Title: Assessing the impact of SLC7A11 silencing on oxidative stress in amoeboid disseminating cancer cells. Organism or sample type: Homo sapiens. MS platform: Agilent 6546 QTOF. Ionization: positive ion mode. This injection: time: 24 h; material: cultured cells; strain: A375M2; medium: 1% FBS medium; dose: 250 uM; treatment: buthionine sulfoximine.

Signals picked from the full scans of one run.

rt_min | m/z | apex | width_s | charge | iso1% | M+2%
14.62 | 453.184 | 7.0e3 | 4 | - | - | -
14.63 | 318.276 | 6.7e3 | 4 | - | - | -
14.65 | 281.097 | 8.7e3 | 7 | - | - | -
14.67 | 455.184 | 1.2e4 | 6 | - | - | -
14.68 | 279.129 | 4.0e4 | 6 | 1 | 11 | -
14.68 | 257.147 | 6.7e3 | 6 | - | - | -
14.70 | 501.193 | 1.1e4 | 5 | 1 | 31 | -
14.70 | 299.107 | 9.1e3 | 6 | - | - | -
14.70 | 304.884 | 7.6e3 | 171 | - | - | -
14.72 | 539.149 | 1.6e4 | 6 | 1 | 34 | -
14.73 | 368.324 | 1.3e4 | 4 | 1 | 23 | -
14.77 | 258.880 | 9.0e3 | 216 | - | - | -
14.78 | 373.216 | 8.4e3 | 12 | - | - | -
14.82 | 212.116 | 1.3e4 | 6 | - | - | -
14.83 | 329.350 | 7.8e3 | 10 | 1 | 32 | -
14.85 | 147.079 | 1.4e4 | 5 | - | - | -
14.87 | 336.250 | 3.4e4 | 5 | 1 | 27 | -
14.87 | 550.428 | 1.4e4 | 8 | 1 | 43 | -
14.87 | 191.104 | 6.3e3 | 6 | - | - | -
14.87 | 318.276 | 6.1e3 | 5 | - | - | -
14.87 | 119.084 | 6.0e3 | 5 | - | - | -
14.88 | 434.840 | 1.0e4 | 175 | - | - | -
14.92 | 469.180 | 1.1e4 | 5 | 1 | 34 | -
14.93 | 557.216 | 5.9e3 | 6 | - | - | -
14.97 | 271.272 | 2.3e4 | 6 | 1 | 24 | -
14.98 | 271.163 | 2.3e4 | 5 | 1 | 21 | -
14.98 | 293.144 | 8.5e3 | 6 | - | - | -
14.98 | 169.095 | 6.7e3 | 5 | - | - | -
15.00 | 453.207 | 7.6e3 | 5 | - | - | -
15.02 | 274.271 | 2.9e4 | 5 | 1 | 18 | -
15.03 | 285.287 | 1.3e4 | 6 | - | - | -
15.03 | 296.328 | 9.8e3 | 7 | 1 | 27 | -
15.03 | 418.875 | 6.4e3 | 193 | - | - | -
15.05 | 301.282 | 1.6e4 | 6 | 1 | 20 | -
15.05 | 240.230 | 1.3e4 | 6 | - | - | -
15.07 | 320.329 | 1.4e4 | 7 | 1 | 34 | -
15.07 | 377.347 | 1.3e4 | 9 | 1 | 27 | -
15.08 | 501.194 | 1.7e4 | 5 | 1 | 31 | -
15.08 | 242.915 | 1.0e4 | 237 | - | - | -
15.10 | 230.246 | 3.5e4 | 5 | 1 | 17 | -
15.10 | 320.292 | 1.2e4 | 5 | - | - | -
15.10 | 240.133 | 9.0e3 | 6 | - | - | -
15.10 | 218.152 | 8.3e3 | 6 | - | - | -
15.12 | 255.111 | 6.8e3 | 5 | - | - | -
15.13 | 431.194 | 7.3e3 | 6 | - | - | -
15.17 | 245.126 | 7.8e3 | 5 | - | - | -
15.17 | 327.129 | 7.8e3 | 5 | - | - | -
15.17 | 318.276 | 7.7e3 | 4 | - | - | -
15.17 | 261.107 | 7.2e3 | 6 | - | - | -
15.20 | 186.220 | 2.1e4 | 4 | - | - | -
15.22 | 268.297 | 9.7e3 | 7 | - | - | -
15.22 | 548.336 | 9.1e3 | 12 | - | - | -
15.22 | 224.235 | 6.7e3 | 8 | - | - | -
15.22 | 269.293 | 6.7e3 | 10 | - | - | -
15.22 | 238.251 | 6.3e3 | 6 | - | - | -
15.22 | 210.220 | 5.8e3 | 6 | - | - | -
15.23 | 249.219 | 3.0e4 | 14 | 1 | 22 | -
15.23 | 399.196 | 2.4e4 | 19 | 1 | 28 | -
15.23 | 500.375 | 1.3e4 | 14 | 1 | 30 | -
15.23 | 501.193 | 1.2e4 | 9 | 1 | 33 | -
15.23 | 252.266 | 8.1e3 | 7 | - | - | -
15.23 | 283.308 | 8.0e3 | 6 | - | - | -
15.23 | 266.282 | 7.5e3 | 7 | - | - | -
15.23 | 346.308 | 7.4e3 | 4 | - | - | -
15.25 | 343.293 | 2.2e4 | 6 | 1 | 25 | -
15.25 | 240.230 | 1.4e4 | 6 | - | - | -
15.25 | 331.247 | 1.2e4 | 5 | - | - | -
15.25 | 469.180 | 1.1e4 | 6 | - | - | -
15.25 | 365.275 | 8.8e3 | 6 | - | - | -
15.25 | 270.073 | 6.5e3 | 5 | - | - | -
15.27 | 288.287 | 1.1e4 | 5 | - | - | -
15.27 | 196.050 | 7.5e3 | 7 | - | - | -
15.27 | 110.008 | 6.1e3 | 85 | - | - | -
15.32 | 539.149 | 7.2e3 | 5 | - | - | -
15.35 | 246.126 | 1.6e4 | 6 | 1 | 24 | -
15.45 | 250.176 | 2.4e4 | 9 | 1 | 15 | -
15.47 | 733.277 | 1.6e4 | 5 | 1 | 38 | -
15.47 | 768.314 | 9.0e3 | 5 | 1 | 43 | -
15.48 | 773.270 | 3.1e4 | 5 | 1 | 37 | 11
15.48 | 397.180 | 2.2e4 | 7 | 1 | 24 | -
15.48 | 485.232 | 6.2e3 | 8 | - | - | -
15.50 | 664.197 | 2.4e4 | 5 | 1 | 37 | -
15.50 | 353.386 | 1.4e4 | 11 | 1 | 21 | -
15.50 | 471.216 | 1.0e4 | 25 | - | - | -
15.50 | 626.241 | 8.3e3 | 5 | - | - | -
15.52 | 200.235 | 2.9e4 | 5 | 1 | 15 | -
15.52 | 441.206 | 1.3e4 | 6 | 1 | 22 | -
15.53 | 244.261 | 1.0e4 | 5 | - | - | -
15.55 | 227.123 | 2.5e4 | 6 | 1 | 18 | -
15.55 | 320.292 | 1.1e4 | 5 | - | - | -
15.55 | 414.329 | 7.0e3 | 5 | - | - | -
15.55 | 382.194 | 7.0e3 | 6 | - | - | -
15.57 | 245.127 | 1.5e4 | 7 | - | - | -
15.57 | 429.213 | 8.8e3 | 5 | - | - | -
15.57 | 353.154 | 6.0e3 | 6 | - | - | -
15.57 | 505.334 | 5.9e3 | 9 | - | - | -
15.60 | 271.163 | 2.0e4 | 6 | 1 | 20 | -
15.60 | 279.090 | 9.7e3 | 6 | 1 | 19 | -
15.60 | 169.096 | 8.8e3 | 6 | - | - | -
15.60 | 346.308 | 6.4e3 | 6 | - | - | -
